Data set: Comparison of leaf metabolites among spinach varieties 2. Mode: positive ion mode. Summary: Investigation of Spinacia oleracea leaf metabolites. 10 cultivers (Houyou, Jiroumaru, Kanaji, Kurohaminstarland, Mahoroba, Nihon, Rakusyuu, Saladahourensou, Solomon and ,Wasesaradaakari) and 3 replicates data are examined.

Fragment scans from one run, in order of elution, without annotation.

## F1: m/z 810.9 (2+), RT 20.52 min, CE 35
736.6 | 100
680.1 | 47
1164.5 | 13
666.1 | 11
787.9 | 9
788.5 | 9
737.5 | 8
793.2 | 8
1165.6 | 8
722.3 | 6
1221.5 | 6
1065.5 | 6
681.0 | 5
1222.6 | 5
994.5 | 4
723.0 | 4

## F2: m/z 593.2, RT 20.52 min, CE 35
381.3 | 100
563.6 | 61
395.4 | 30
520.6 | 28
529.1 | 17
349.6 | 14
431.4 | 14
461.4 | 13
578.4 | 12
566.5 | 11
361.4 | 10
473.5 | 9
416.4 | 9
519.3 | 9
557.1 | 8
474.5 | 8
412.4 | 8
351.2 | 8
363.5 | 7
472.9 | 6
475.2 | 6
446.2 | 6

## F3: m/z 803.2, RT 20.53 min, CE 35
737.5 | 100
729.3 | 59
347.1 | 52
736.6 | 45
680.5 | 40
788.7 | 39
672.9 | 37
728.5 | 24
658.9 | 10
723.4 | 10
785.6 | 8
479.1 | 8
731.9 | 8
681.4 | 8
715.7 | 6
666.8 | 6
774.6 | 6
541.1 | 5
555.5 | 5
765.1 | 5
332.2 | 5
389.2 | 5

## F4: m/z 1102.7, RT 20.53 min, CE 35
665.3 | 100
666.4 | 100
1084.6 | 55
1044.4 | 35
647.4 | 33
648.3 | 28
486.3 | 25
485.3 | 24
608.3 | 14
892.4 | 13
1083.6 | 12
893.3 | 11
607.4 | 10
504.3 | 10
989.5 | 9
1043.5 | 9
487.3 | 7
971.5 | 7
339.2 | 6
536.2 | 6
632.3 | 5
834.4 | 5

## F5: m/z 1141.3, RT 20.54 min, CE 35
1082.6 | 100
1083.7 | 44
1122.6 | 40
1123.8 | 14
1081.7 | 5
1011.9 | 4

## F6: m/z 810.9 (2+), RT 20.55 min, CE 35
736.6 | 100
680.2 | 50
1164.5 | 16
722.6 | 12
788.6 | 11
787.9 | 11
793.3 | 8
1165.6 | 8
737.4 | 7
665.9 | 7
1065.5 | 6
666.6 | 6
1221.6 | 6
801.7 | 5
994.5 | 4

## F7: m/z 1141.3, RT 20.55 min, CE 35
1082.6 | 100
1083.6 | 47
1122.6 | 47
1123.7 | 16
1081.8 | 10
1011.5 | 5
1054.7 | 4

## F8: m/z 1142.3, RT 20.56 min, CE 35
1083.6 | 100
1123.6 | 40
1084.7 | 28
1124.7 | 9
1113.6 | 4

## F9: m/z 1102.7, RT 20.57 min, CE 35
666.3 | 100
665.3 | 80
1084.6 | 47
1044.5 | 30
648.4 | 23
485.4 | 22
486.4 | 19
647.3 | 19
892.4 | 18
971.5 | 11
608.5 | 10
339.2 | 8
989.5 | 7
391.3 | 7
607.3 | 6
1083.6 | 6
893.5 | 6
632.4 | 5
1043.3 | 5
340.3 | 5
504.2 | 5
536.3 | 5

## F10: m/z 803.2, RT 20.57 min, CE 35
737.4 | 100
672.9 | 88
729.4 | 88
680.7 | 82
736.7 | 63
728.4 | 59
347.3 | 38
785.5 | 37
788.1 | 36
658.9 | 32
671.4 | 28
792.0 | 28
788.9 | 27
780.7 | 24
672.0 | 22
332.3 | 17
715.3 | 17
727.7 | 16
793.9 | 16
592.9 | 15
697.2 | 15
674.1 | 15

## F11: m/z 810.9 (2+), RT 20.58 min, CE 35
736.5 | 100
680.0 | 48
788.1 | 17
1164.5 | 15
666.0 | 12
737.4 | 12
722.6 | 11
1165.6 | 10
793.6 | 8
1065.5 | 8
681.0 | 7
727.8 | 6
1221.6 | 5
1222.6 | 5
994.5 | 4

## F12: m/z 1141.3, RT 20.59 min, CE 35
1082.6 | 100
1083.6 | 56
1122.6 | 52
1123.7 | 21
1081.9 | 15

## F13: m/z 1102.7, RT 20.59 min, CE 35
666.3 | 100
665.3 | 74
1084.7 | 41
648.4 | 27
486.3 | 25
647.3 | 24
485.3 | 18
1044.5 | 16
1084.0 | 10
893.5 | 9
1043.8 | 9
971.5 | 9
608.4 | 7
892.4 | 7
607.4 | 7
339.2 | 6
970.8 | 6
1074.5 | 5
989.6 | 5
504.2 | 4
340.4 | 4

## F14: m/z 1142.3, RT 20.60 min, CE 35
1083.8 | 100
1123.7 | 45
1084.8 | 32
1083.1 | 29
1124.8 | 15

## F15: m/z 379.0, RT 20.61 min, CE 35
311.0 | 100
310.1 | 36

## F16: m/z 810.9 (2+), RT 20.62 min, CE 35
736.3 | 100
737.0 | 99
679.8 | 56
680.5 | 54
788.2 | 47
1164.5 | 33
666.1 | 27
722.6 | 25
1165.6 | 17
793.1 | 16
1065.5 | 15
1221.6 | 13
1066.5 | 10
801.7 | 10
1222.6 | 8
794.0 | 7
994.5 | 7
728.0 | 6
995.5 | 6
671.3 | 5
1166.6 | 5
727.3 | 4

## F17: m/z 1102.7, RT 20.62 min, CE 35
665.3 | 100
666.3 | 78
1084.6 | 43
647.3 | 31
648.4 | 27
485.3 | 25
1083.6 | 16
486.3 | 14
1044.4 | 13
892.4 | 11
971.6 | 8
608.4 | 7
607.4 | 7
1043.3 | 7
893.4 | 6
504.3 | 6
339.2 | 6
970.6 | 6
891.4 | 5
988.4 | 5
746.3 | 4

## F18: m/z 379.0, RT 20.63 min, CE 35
311.0 | 100
310.0 | 32

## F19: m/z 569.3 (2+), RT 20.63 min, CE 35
878.4 | 100
765.4 | 63
260.1 | 44
373.3 | 35
519.3 | 32
619.4 | 26
618.4 | 24
961.5 | 24
552.0 | 19
560.4 | 15
444.4 | 14
879.5 | 12
520.2 | 11
531.9 | 11
766.5 | 10
522.9 | 8
243.2 | 8
495.1 | 8
747.3 | 7
943.5 | 5
848.2 | 5
916.4 | 5

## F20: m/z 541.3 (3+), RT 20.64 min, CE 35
736.7 | 100
737.5 | 27
491.6 | 15
526.0 | 14
509.9 | 9
680.3 | 7

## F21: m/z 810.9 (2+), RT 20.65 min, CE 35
737.0 | 100
736.3 | 99
680.1 | 90
788.2 | 36
1164.6 | 34
666.1 | 22
1165.6 | 19
1221.6 | 17
722.4 | 16
1065.5 | 14
793.6 | 14
723.2 | 10
1222.6 | 9
681.0 | 9
727.7 | 8
792.9 | 8
1066.6 | 7
994.5 | 7
538.3 | 6
801.6 | 6
308.3 | 5

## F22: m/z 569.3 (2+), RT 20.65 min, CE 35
878.4 | 100
765.4 | 70
260.2 | 50
373.2 | 35
519.3 | 30
618.6 | 29
619.5 | 26
551.8 | 25
961.3 | 23
560.4 | 15
444.3 | 14
934.3 | 9
531.7 | 9
243.1 | 9
520.2 | 8
177.2 | 7
522.9 | 6
503.7 | 5
860.5 | 5
495.0 | 4
747.3 | 4

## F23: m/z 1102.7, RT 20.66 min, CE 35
665.3 | 100
666.4 | 68
647.4 | 39
1084.6 | 36
648.3 | 23
486.3 | 21
1044.5 | 21
485.4 | 20
1083.6 | 16
892.5 | 11
607.2 | 9
1043.4 | 8
891.4 | 7
971.6 | 7
1074.4 | 6
339.2 | 6
608.3 | 6
487.3 | 6
504.3 | 5
988.5 | 5
372.4 | 5
391.3 | 4

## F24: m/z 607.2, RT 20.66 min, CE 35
395.3 | 100
363.4 | 12
575.2 | 6
396.4 | 5

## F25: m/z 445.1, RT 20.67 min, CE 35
177.1 | 100
426.9 | 71
353.0 | 61
268.9 | 41
436.3 | 12
427.6 | 10
313.3 | 8
409.3 | 7
296.0 | 5
279.4 | 4
362.9 | 4
195.2 | 4

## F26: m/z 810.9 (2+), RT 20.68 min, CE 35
736.6 | 100
680.1 | 55
1164.5 | 18
787.8 | 12
788.6 | 12
722.5 | 11
1165.5 | 11
793.2 | 10
737.4 | 9
680.9 | 9
723.1 | 8
1065.4 | 7
665.8 | 7
1221.6 | 7
666.5 | 6

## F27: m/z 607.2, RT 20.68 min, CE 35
395.3 | 100
363.3 | 8
396.4 | 6

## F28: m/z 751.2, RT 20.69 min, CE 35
559.2 | 100
325.3 | 92
323.2 | 46
311.4 | 34
347.0 | 23
523.2 | 22
291.3 | 13
401.4 | 12
435.2 | 11
505.3 | 11
315.3 | 11
417.1 | 9
535.3 | 9
333.3 | 9
419.3 | 8
381.4 | 8
732.8 | 8
472.9 | 7
353.1 | 7
589.3 | 6
650.8 | 6
341.0 | 6

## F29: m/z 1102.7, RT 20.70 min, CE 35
665.2 | 100
666.4 | 99
1084.7 | 50
648.4 | 33
647.3 | 30
1044.4 | 30
892.3 | 24
485.3 | 22
486.4 | 22
971.6 | 14
607.4 | 14
1083.6 | 10
608.4 | 8
487.3 | 7
989.6 | 7
1074.3 | 7
893.4 | 6
339.2 | 6
1043.3 | 5
505.3 | 5
340.4 | 4
1074.9 | 4

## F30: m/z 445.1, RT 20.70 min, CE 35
426.9 | 100
177.1 | 94
353.1 | 73
268.9 | 67
356.2 | 24
335.3 | 14
423.9 | 6
381.3 | 6
214.9 | 4

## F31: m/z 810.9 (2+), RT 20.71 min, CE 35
736.4 | 100
737.0 | 78
680.1 | 68
1164.6 | 30
722.7 | 21
666.1 | 19
1165.6 | 17
1065.5 | 14
787.8 | 14
788.5 | 13
1221.5 | 11
793.3 | 10
994.5 | 9
1066.5 | 9
1222.6 | 8
681.0 | 8
794.1 | 7
727.7 | 7
995.6 | 5

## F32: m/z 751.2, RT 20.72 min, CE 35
559.1 | 100
325.2 | 94
323.2 | 49
523.0 | 38
311.3 | 34
401.2 | 26
291.2 | 25
377.2 | 21
505.3 | 20
541.1 | 18
364.9 | 17
724.0 | 15
347.3 | 15
534.9 | 13
417.2 | 12
335.3 | 11
555.3 | 11
589.1 | 10
353.1 | 10
277.1 | 9
241.2 | 7
395.1 | 7

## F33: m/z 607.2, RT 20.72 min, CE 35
395.2 | 100
396.4 | 6
575.3 | 5
363.2 | 4

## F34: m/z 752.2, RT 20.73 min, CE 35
560.1 | 100
325.3 | 55
559.3 | 26
323.1 | 26
312.2 | 26
326.4 | 23
542.3 | 23
524.2 | 19
506.2 | 18
366.3 | 17
324.1 | 16
556.3 | 15
728.8 | 14
296.3 | 13
286.2 | 12
639.1 | 12
662.1 | 11
311.2 | 11
291.3 | 10
378.3 | 10
705.2 | 10
436.3 | 8

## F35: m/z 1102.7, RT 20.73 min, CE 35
666.4 | 100
665.4 | 85
1084.7 | 41
485.3 | 29
648.5 | 27
647.4 | 25
1044.4 | 23
486.3 | 23
607.4 | 12
892.5 | 12
339.3 | 10
1083.9 | 9
893.5 | 9
608.4 | 9
971.5 | 9
989.6 | 7
891.9 | 6
1043.3 | 6
504.3 | 5
1074.7 | 5
860.4 | 5
487.2 | 4

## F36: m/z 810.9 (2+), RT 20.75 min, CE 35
736.6 | 100
679.9 | 36
680.7 | 29
1164.6 | 21
787.9 | 16
722.7 | 16
737.5 | 12
1165.6 | 11
1065.5 | 10
665.9 | 10
788.7 | 9
793.3 | 7
1221.6 | 6
994.5 | 5
727.6 | 5
801.8 | 4
1066.5 | 4
794.0 | 4

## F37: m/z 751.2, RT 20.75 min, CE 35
559.2 | 100
325.2 | 51
323.1 | 44
401.2 | 25
541.1 | 24
311.1 | 23
291.3 | 19
505.4 | 14
589.0 | 9
335.2 | 9
353.0 | 9
341.1 | 8
347.0 | 8
309.1 | 7
405.2 | 7
523.4 | 7
571.9 | 5
377.0 | 5
399.2 | 5
250.1 | 5
419.3 | 5
733.3 | 4

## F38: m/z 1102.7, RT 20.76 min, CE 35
666.4 | 100
665.4 | 75
1084.6 | 45
648.4 | 30
1044.4 | 22
647.4 | 21
486.3 | 21
485.3 | 19
607.3 | 11
971.4 | 10
339.3 | 9
608.2 | 9
1043.5 | 9
1083.9 | 8
892.5 | 8
487.3 | 7
504.3 | 7
989.5 | 7
891.4 | 6
536.3 | 6
514.3 | 6
893.3 | 5

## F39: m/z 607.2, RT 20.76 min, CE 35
395.2 | 100
363.2 | 9
396.3 | 7
575.4 | 4

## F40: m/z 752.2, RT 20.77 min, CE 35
560.2 | 100
559.4 | 95
323.2 | 64
542.3 | 46
324.2 | 41
736.9 | 38
706.3 | 37
524.0 | 37
400.8 | 33
279.3 | 31
335.2 | 29
325.4 | 25
554.1 | 25
541.4 | 24
592.4 | 20
402.2 | 20
312.2 | 19
438.1 | 19
581.3 | 19
265.2 | 19
455.5 | 18
291.1 | 18

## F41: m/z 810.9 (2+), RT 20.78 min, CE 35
736.4 | 100
737.0 | 73
680.1 | 71
788.1 | 32
1164.5 | 23
722.7 | 21
1165.5 | 13
665.9 | 12
1065.5 | 11
1221.6 | 10
666.6 | 10
680.9 | 8
793.2 | 7
994.4 | 5
1066.5 | 5
794.1 | 5
456.3 | 5
727.7 | 4
801.5 | 4
789.1 | 4
1222.7 | 4
728.6 | 4

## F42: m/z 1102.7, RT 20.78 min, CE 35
665.3 | 100
666.3 | 60
1084.7 | 31
647.3 | 22
648.4 | 21
485.3 | 20
486.3 | 19
1044.5 | 18
1083.6 | 17
892.4 | 11
607.3 | 9
891.5 | 7
1043.4 | 7
339.3 | 6
608.4 | 6
989.5 | 5
893.6 | 5
970.3 | 5
504.3 | 5
487.3 | 4
514.3 | 4

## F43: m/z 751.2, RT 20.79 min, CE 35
559.2 | 100
325.3 | 83
523.4 | 44
311.3 | 42
323.2 | 41
617.8 | 33
739.4 | 25
377.3 | 23
445.4 | 16
553.6 | 15
589.5 | 13
541.0 | 13
505.0 | 13
733.0 | 10
335.3 | 9
241.4 | 9
586.5 | 9
637.7 | 8
571.3 | 8
327.2 | 8
407.1 | 8
250.9 | 8

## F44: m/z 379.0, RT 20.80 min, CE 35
311.1 | 100
310.0 | 31

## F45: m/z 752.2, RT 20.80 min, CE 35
560.2 | 100
638.5 | 88
523.1 | 67
326.2 | 62
717.1 | 56
653.2 | 56
500.4 | 53
323.2 | 50
722.4 | 47
569.4 | 47
524.2 | 34
324.1 | 34
679.3 | 30
720.2 | 28
420.4 | 27
734.2 | 26
494.2 | 25
334.4 | 23
328.0 | 23
488.5 | 23
428.4 | 21
436.0 | 21

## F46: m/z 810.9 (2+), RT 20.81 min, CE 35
736.4 | 100
737.0 | 64
679.9 | 53
680.5 | 42
1164.5 | 31
666.3 | 25
722.7 | 21
788.0 | 18
1165.5 | 15
788.7 | 15
1065.5 | 14
793.2 | 13
1221.6 | 11
1222.6 | 9
794.0 | 7
801.7 | 6
308.3 | 6
1066.6 | 5
994.5 | 5
1166.6 | 4

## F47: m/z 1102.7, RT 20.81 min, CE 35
665.3 | 100
666.4 | 77
1084.6 | 36
647.3 | 26
648.4 | 25
485.3 | 21
486.3 | 19
1083.7 | 16
892.4 | 13
607.3 | 12
1044.6 | 11
1043.5 | 10
339.1 | 9
608.2 | 7
504.4 | 7
971.4 | 6
746.4 | 6
834.3 | 5
970.5 | 5
891.4 | 5
745.3 | 4
598.3 | 4

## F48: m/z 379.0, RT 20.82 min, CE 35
311.0 | 100
310.0 | 30

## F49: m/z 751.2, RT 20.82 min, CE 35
325.0 | 100
553.6 | 93
323.4 | 58
345.2 | 51
558.9 | 50
720.6 | 46
559.6 | 45
517.1 | 43
231.2 | 43
618.6 | 37
522.6 | 36
541.2 | 36
234.1 | 35
667.4 | 33
325.6 | 32
335.4 | 32
294.9 | 32
433.4 | 31
650.4 | 31
625.8 | 31
290.8 | 27
547.5 | 26

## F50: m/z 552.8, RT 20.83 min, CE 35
543.4 | 100
489.0 | 93
451.4 | 92
498.5 | 82
533.7 | 80
481.4 | 77
541.9 | 76
483.6 | 70
460.7 | 58
544.2 | 57
505.5 | 54
503.5 | 51
492.7 | 44
488.0 | 44
358.2 | 42
472.1 | 40
536.0 | 37
474.1 | 36
445.5 | 35
211.2 | 35
510.7 | 34
534.6 | 34

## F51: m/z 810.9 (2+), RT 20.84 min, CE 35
736.6 | 100
680.1 | 47
1164.5 | 16
722.7 | 12
788.6 | 10
787.9 | 10
737.5 | 10
793.2 | 9
1165.5 | 8
1221.6 | 8
1065.4 | 7
665.9 | 5
727.6 | 5
666.6 | 5
801.6 | 4

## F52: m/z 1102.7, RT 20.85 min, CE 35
666.4 | 100
665.2 | 89
1084.7 | 67
648.4 | 29
1044.5 | 27
647.3 | 18
486.5 | 17
485.6 | 13
893.5 | 12
971.2 | 11
1083.8 | 9
892.5 | 9
487.4 | 8
607.5 | 7
860.1 | 7
608.5 | 7
515.3 | 6
504.2 | 6
1074.7 | 5
834.3 | 4
633.5 | 4
339.2 | 4

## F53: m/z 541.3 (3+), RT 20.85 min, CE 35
736.8 | 100
491.4 | 19
737.6 | 15
510.0 | 5
680.2 | 5

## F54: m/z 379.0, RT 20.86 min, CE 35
311.0 | 100
310.0 | 29

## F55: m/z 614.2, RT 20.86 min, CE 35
596.1 | 100
434.3 | 77
451.3 | 42
452.1 | 39
596.9 | 36
567.0 | 13
530.8 | 12
433.2 | 11
604.7 | 11
427.1 | 11
582.6 | 11
450.4 | 9
592.2 | 9
277.3 | 7
580.8 | 6
538.9 | 6
529.2 | 6
384.0 | 5
566.1 | 5
372.4 | 5
231.2 | 5
581.8 | 5

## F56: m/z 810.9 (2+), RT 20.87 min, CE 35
736.3 | 100
737.0 | 94
680.1 | 78
788.1 | 29
1164.5 | 28
722.6 | 28
666.1 | 17
1065.6 | 16
1165.5 | 16
793.3 | 12
1221.6 | 12
801.7 | 8
680.9 | 8
994.5 | 7
1066.6 | 6
728.2 | 6
723.4 | 6
1222.6 | 5

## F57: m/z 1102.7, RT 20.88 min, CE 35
665.3 | 100
666.3 | 99
1084.6 | 49
647.3 | 27
648.4 | 24
1044.6 | 22
486.3 | 22
485.3 | 21
892.5 | 11
1083.6 | 11
1043.4 | 10
893.4 | 9
487.3 | 9
608.3 | 8
971.5 | 8
989.6 | 7
339.3 | 6
504.4 | 6
633.5 | 6
607.4 | 6
372.4 | 6
891.8 | 5

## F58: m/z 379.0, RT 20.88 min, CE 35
311.0 | 100
310.0 | 29

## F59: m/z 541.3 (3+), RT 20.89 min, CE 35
736.9 | 100
491.6 | 15
525.9 | 8
509.8 | 8

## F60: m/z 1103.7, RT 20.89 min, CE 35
666.3 | 100
667.3 | 81
665.4 | 45
1085.6 | 41
648.4 | 33
486.3 | 23
647.3 | 21
649.5 | 20
1045.4 | 15
1044.6 | 14
485.3 | 14
1084.8 | 12
609.4 | 12
487.2 | 12
893.5 | 10
608.3 | 9
339.2 | 9
990.4 | 8
714.6 | 8
372.4 | 7
972.5 | 7
504.7 | 7

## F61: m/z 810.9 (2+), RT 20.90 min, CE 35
736.6 | 100
680.1 | 51
1164.6 | 17
788.6 | 13
737.5 | 11
787.9 | 10
1065.5 | 8
793.2 | 8
1221.7 | 8
723.1 | 8
722.4 | 8
1165.6 | 7
665.9 | 7
666.6 | 7
680.9 | 5
727.8 | 4

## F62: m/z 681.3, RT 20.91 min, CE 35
667.0 | 100
612.9 | 17
379.2 | 14
623.2 | 13
355.2 | 13
442.0 | 12
664.7 | 12
619.3 | 11
663.2 | 11
611.7 | 10
602.4 | 8
575.6 | 8
533.6 | 8
537.9 | 6
415.1 | 6
672.1 | 6
531.9 | 6
534.4 | 6
609.4 | 5
523.1 | 5
240.3 | 5
524.2 | 5

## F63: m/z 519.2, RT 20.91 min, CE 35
343.3 | 100
501.2 | 44
325.1 | 34
251.1 | 31
344.3 | 30
307.1 | 29
421.3 | 10
233.1 | 10
205.0 | 9
498.1 | 8
483.3 | 7
367.0 | 7
487.1 | 7
342.4 | 6
465.5 | 6
349.3 | 6
461.0 | 5
460.4 | 5
275.1 | 5
271.0 | 4
